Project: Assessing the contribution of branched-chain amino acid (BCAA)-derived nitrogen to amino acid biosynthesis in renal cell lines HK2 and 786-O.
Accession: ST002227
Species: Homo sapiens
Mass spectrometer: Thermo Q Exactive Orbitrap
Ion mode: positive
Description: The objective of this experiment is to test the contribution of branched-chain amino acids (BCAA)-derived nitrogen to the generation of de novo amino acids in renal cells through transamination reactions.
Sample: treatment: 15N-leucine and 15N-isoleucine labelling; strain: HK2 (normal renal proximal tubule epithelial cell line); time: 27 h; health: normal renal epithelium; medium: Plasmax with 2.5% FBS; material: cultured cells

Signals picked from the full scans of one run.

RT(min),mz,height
10.29,132.093,3.5e5
10.29,416.054,1.6e5
10.29,202.921,1.4e5
10.29,336.310,1.1e5
10.29,155.117,1.0e5
10.29,136.104,1.0e5
10.31,98.984,6.4e5
10.31,335.156,1.5e5
10.31,178.107,9.4e4
10.33,105.067,7.4e5
10.33,130.159,5.2e5
10.33,132.065,3.7e5
10.33,128.070,3.2e5
10.33,328.185,1.5e5
10.33,223.096,1.4e5
10.33,187.999,1.3e5
10.33,104.074,1.2e5
10.33,254.993,1.1e5
10.33,158.165,9.9e4
10.33,413.265,9.7e4
10.35,241.154,1.0e6
10.35,118.086,8.6e5
10.35,129.138,3.3e5
10.35,164.066,2.7e5
10.35,163.053,2.1e5
10.35,364.701,2.0e5
10.35,245.149,1.6e5
10.35,228.268,1.5e5
10.35,112.120,1.4e5
10.35,151.111,1.3e5
10.35,182.023,1.2e5
10.35,170.096,1.0e5
10.35,614.481,1.0e5
10.35,172.169,9.9e4
10.37,236.112,2.0e5
10.37,232.040,1.7e5
10.37,128.107,1.5e5
10.37,333.568,1.5e5
10.37,427.153,1.5e5
10.37,240.170,1.5e5
10.37,283.164,1.2e5
10.37,385.316,1.1e5
10.37,82.052,1.1e5
10.37,688.111,1.1e5
10.39,106.049,1.3e6
10.39,216.066,1.2e6
10.39,666.130,8.5e5
10.39,275.103,5.4e5
10.39,246.180,3.9e5
10.39,374.035,3.1e5
10.39,301.141,2.8e5
10.39,172.096,2.8e5
10.39,491.179,2.7e5
10.39,367.163,2.6e5
10.39,256.165,2.3e5
10.39,432.067,1.8e5
10.39,94.065,1.6e5
10.39,349.066,1.6e5
10.39,245.185,1.2e5
10.39,212.008,1.2e5
10.41,315.157,1.3e6
10.41,191.110,4.5e5
10.41,438.377,3.4e5
10.41,220.081,3.3e5
10.41,177.054,2.5e5
10.41,610.182,2.2e5
10.41,193.094,2.1e5
10.41,342.201,1.9e5
10.41,423.181,1.8e5
10.41,322.153,1.7e5
10.41,400.243,1.7e5
10.41,194.048,1.6e5
10.41,192.039,1.6e5
10.41,251.174,1.6e5
10.41,277.198,1.5e5
10.41,193.133,1.4e5
10.41,203.222,1.4e5
10.41,89.059,1.4e5
10.41,160.096,1.3e5
10.41,112.112,1.2e5
10.41,142.086,1.2e5
10.41,212.071,1.1e5
10.41,156.057,9.8e4
10.44,102.055,8.7e5
10.44,348.069,7.6e5
10.44,98.984,7.2e5
10.44,261.120,6.6e5
10.44,352.054,6.1e5
10.44,194.117,5.1e5
10.44,659.136,4.4e5
10.44,377.202,3.5e5
10.44,212.061,2.6e5
10.44,329.173,2.4e5
10.44,681.118,2.3e5
10.44,212.108,2.2e5
10.44,85.039,1.7e5
10.44,190.118,1.5e5
10.44,176.091,1.5e5
10.44,430.070,1.4e5
10.44,117.065,1.4e5
10.44,198.112,1.4e5
10.44,168.068,1.3e5
10.46,101.059,7.8e5
10.46,212.105,7.6e5
10.46,240.141,5.8e5
10.46,270.147,4.7e5
10.46,248.034,4.3e5
10.46,215.094,4.0e5
10.46,212.064,4.0e5
10.46,308.152,3.8e5
10.46,219.097,3.7e5
10.46,212.081,3.7e5
10.46,304.161,3.1e5
10.46,381.144,1.7e5
10.46,212.130,1.7e5
10.48,308.030,6.0e5
10.48,366.143,5.3e5
10.48,100.075,5.1e5
10.48,76.019,4.2e5
10.48,88.039,3.9e5
10.48,477.140,3.6e5
10.48,290.079,2.6e5
10.48,306.180,1.9e5
10.48,212.178,1.9e5
10.48,323.143,1.6e5
10.50,162.021,8.3e5
10.50,245.058,8.0e5
10.50,291.064,4.9e5
10.50,501.166,4.7e5
10.50,660.135,2.9e5
10.50,354.284,2.6e5
10.52,637.154,1.3e6
10.52,77.021,7.3e5
10.52,76.020,6.8e5
10.52,177.032,3.1e5
10.52,389.176,2.8e5
10.52,369.004,2.8e5
10.52,100.021,2.7e5
10.52,107.047,2.7e5
10.52,77.271,1.2e5
10.54,306.074,5.3e5
10.54,85.047,4.8e5
10.54,212.052,4.5e5
10.54,234.055,3.4e5
10.54,191.067,3.3e5
10.54,230.186,3.3e5
10.54,142.032,2.7e5
10.56,103.058,6.0e5
10.56,148.038,5.1e5
10.56,308.040,5.1e5
10.56,130.043,3.6e5
10.56,386.191,3.3e5
10.58,347.042,4.4e5
10.58,233.076,4.0e5
10.58,308.031,3.6e5
10.60,172.060,6.7e5
10.60,91.988,1.2e5
10.62,189.086,6.1e5
10.62,85.028,3.8e5
10.62,80.049,3.8e5
10.62,361.171,2.7e5
10.62,226.037,1.6e5
10.66,148.074,6.3e5
10.66,148.046,5.8e5
10.66,149.052,5.7e5
10.66,227.033,5.7e5
10.66,130.056,4.7e5
10.66,252.107,3.2e5
10.66,81.044,2.8e5
10.66,204.134,2.8e5
10.66,276.155,1.4e5
10.69,359.147,1.1e6
10.69,170.042,5.9e5
10.69,130.035,4.2e5
10.69,149.039,3.8e5
10.69,523.146,3.1e5
10.71,136.061,1.2e6
10.71,148.070,7.5e5
10.71,192.024,6.6e5
10.71,428.035,5.6e5
10.71,148.013,4.1e5
10.71,130.065,3.8e5
10.71,360.143,2.7e5
10.71,125.071,2.6e5
10.71,545.127,1.8e5
10.71,354.283,1.8e5
10.71,690.111,1.5e5
10.73,686.095,1.0e6
10.73,320.035,5.9e5
10.73,90.091,3.3e5
10.73,453.100,3.2e5
10.73,524.056,3.1e5
10.73,268.059,2.9e5
10.75,111.116,1.2e6
10.75,254.018,5.4e5
10.75,280.091,4.3e5
10.75,316.283,2.7e5
10.75,384.547,2.6e5
10.75,668.107,2.2e5
10.75,133.073,2.2e5
10.75,89.059,2.1e5
10.75,152.128,2.0e5
10.75,193.021,1.9e5
10.75,166.097,1.9e5
10.75,335.062,1.8e5
10.75,348.027,1.7e5
10.75,195.083,1.1e5
10.77,213.093,5.6e5
10.77,431.118,4.4e5
10.77,260.026,4.2e5
10.77,344.065,3.9e5
10.77,195.002,3.5e5
10.77,112.050,3.5e5
10.77,173.020,2.8e5
10.77,137.058,2.3e5
10.77,482.403,2.3e5
10.77,409.139,2.0e5
10.77,334.063,1.9e5
10.77,132.065,1.8e5
10.77,263.086,1.5e5
10.79,272.171,6.4e5
10.79,212.086,6.1e5
10.79,244.165,4.1e5
10.79,217.060,2.4e5
10.79,260.221,2.4e5
10.79,212.129,1.7e5
10.79,212.076,1.6e5
10.79,164.091,1.4e5
10.79,246.133,1.3e5
10.79,277.198,1.3e5
10.79,306.245,1.3e5
10.79,210.087,1.2e5
10.79,116.107,1.1e5
10.81,261.120,5.5e5
10.81,196.080,5.0e5
10.81,445.163,4.0e5
10.81,212.126,3.5e5
10.81,212.081,2.8e5
10.81,249.095,2.3e5
10.81,212.010,2.0e5
10.81,252.137,1.9e5
10.81,108.080,1.9e5
10.81,380.336,1.7e5
10.81,252.047,1.7e5
10.81,212.118,1.5e5
10.81,244.117,1.4e5
10.81,438.200,1.4e5
10.81,273.167,1.3e5
10.81,262.143,1.2e5
10.81,568.182,1.2e5
10.83,88.039,8.3e5
10.83,212.103,7.2e5
10.83,212.064,3.0e5
10.83,423.181,2.2e5
10.83,127.086,1.6e5
10.83,193.094,1.5e5
10.83,142.086,1.3e5
10.83,401.194,1.3e5
10.83,95.060,1.2e5
10.83,143.106,1.2e5
10.83,306.253,1.1e5
10.85,315.157,8.0e5
10.85,367.120,2.8e5
10.85,342.201,2.0e5
10.85,239.148,1.5e5
10.85,212.072,1.4e5
10.85,157.073,1.2e5
10.85,155.106,1.0e5
10.88,90.055,1.0e6
10.88,105.074,6.3e5
10.88,176.091,2.4e5
10.88,122.081,2.2e5
10.88,610.182,1.9e5
10.88,251.054,1.8e5
10.88,570.455,1.5e5
10.88,212.114,1.5e5
10.88,264.158,1.4e5
10.88,170.128,1.4e5
10.88,117.066,1.4e5
10.88,217.154,1.2e5
10.90,124.087,1.2e6
10.90,159.041,3.9e5
10.90,409.124,2.4e5
10.90,129.065,2.2e5
10.90,289.255,1.7e5
10.90,245.149,1.7e5
10.90,145.097,1.6e5
10.90,331.110,1.5e5
10.90,212.111,1.4e5
10.90,168.068,1.3e5
10.90,220.169,1.2e5
10.90,141.138,1.2e5
10.90,134.081,1.1e5
10.90,512.414,1.1e5
10.90,220.094,1.1e5
10.90,228.268,1.0e5
10.92,116.034,9.8e5
10.92,219.097,5.7e5
10.92,242.076,3.0e5
10.92,438.377,2.8e5
10.92,144.065,2.8e5
10.92,156.026,1.7e5
10.92,157.097,1.6e5
10.92,240.170,1.5e5
10.92,239.063,1.4e5
10.92,154.086,1.2e5
10.92,300.200,1.2e5
10.92,236.149,1.1e5
10.92,141.090,1.0e5
10.94,333.176,5.5e5
10.94,199.034,5.4e5
10.94,89.036,4.6e5
10.94,157.060,3.8e5
10.94,175.071,3.2e5
10.94,159.069,3.1e5
10.94,132.102,2.0e5
10.94,227.102,1.3e5
10.94,213.017,1.3e5
10.94,306.128,1.2e5
10.94,82.052,1.2e5
10.94,221.016,1.2e5
10.96,177.052,1.1e6
10.96,177.100,9.5e5
10.96,178.008,8.3e5
10.96,88.075,7.8e5
10.96,114.055,5.2e5
10.96,220.019,3.7e5
10.96,117.031,2.5e5
10.96,158.092,2.2e5
10.96,274.067,1.7e5
10.96,237.195,1.5e5
10.96,128.143,1.4e5
10.96,148.079,1.4e5
10.96,131.081,1.3e5
10.96,432.067,1.2e5
10.96,129.127,1.1e5
10.96,158.057,1.0e5
10.96,129.077,9.9e4
10.98,200.102,1.3e6
10.98,162.075,9.6e5
10.98,387.189,8.7e5
10.98,115.086,6.3e5
10.98,133.097,5.4e5
10.98,130.097,4.2e5
10.98,160.073,3.4e5
10.98,403.192,2.7e5
10.98,351.197,2.6e5
10.98,298.096,2.5e5
10.98,141.065,2.3e5
10.98,254.044,2.3e5
10.98,306.180,1.9e5
10.98,179.005,1.8e5
10.98,147.983,1.8e5
10.98,280.164,1.5e5
10.98,134.060,1.3e5
10.98,134.029,1.2e5
11.00,111.066,1.3e6
11.00,246.109,6.8e5
11.00,391.192,4.3e5
11.00,470.142,1.8e5
11.00,456.199,1.7e5
11.00,199.081,1.6e5
11.00,84.063,1.5e5
11.00,221.138,1.4e5
11.00,176.074,1.3e5
11.00,128.107,1.2e5
11.00,109.101,1.1e5
11.00,496.419,1.1e5
11.00,170.096,1.0e5
11.02,365.104,6.5e5
11.02,130.159,5.6e5
11.02,333.027,2.0e5
11.02,202.180,1.5e5
11.02,246.078,1.4e5
11.02,355.009,1.4e5
11.02,283.164,1.1e5
11.02,138.066,1.0e5
11.05,285.118,5.0e5
11.05,381.102,4.1e5
11.05,151.032,1.5e5
11.05,242.157,1.2e5
11.05,167.106,1.1e5
11.05,125.090,1.1e5
11.05,155.046,1.0e5
11.05,236.080,9.6e4
11.05,218.109,9.4e4
11.07,192.032,4.9e5
11.07,373.179,2.2e5
11.07,256.165,1.9e5
11.07,139.050,1.6e5
11.07,146.027,1.4e5
11.07,193.133,1.3e5
11.07,182.023,1.2e5
11.09,409.171,9.1e5
11.09,130.086,2.6e5
11.09,350.325,1.8e5
11.09,322.153,1.7e5
11.09,246.155,1.7e5
11.09,412.112,1.7e5
11.09,220.177,1.7e5
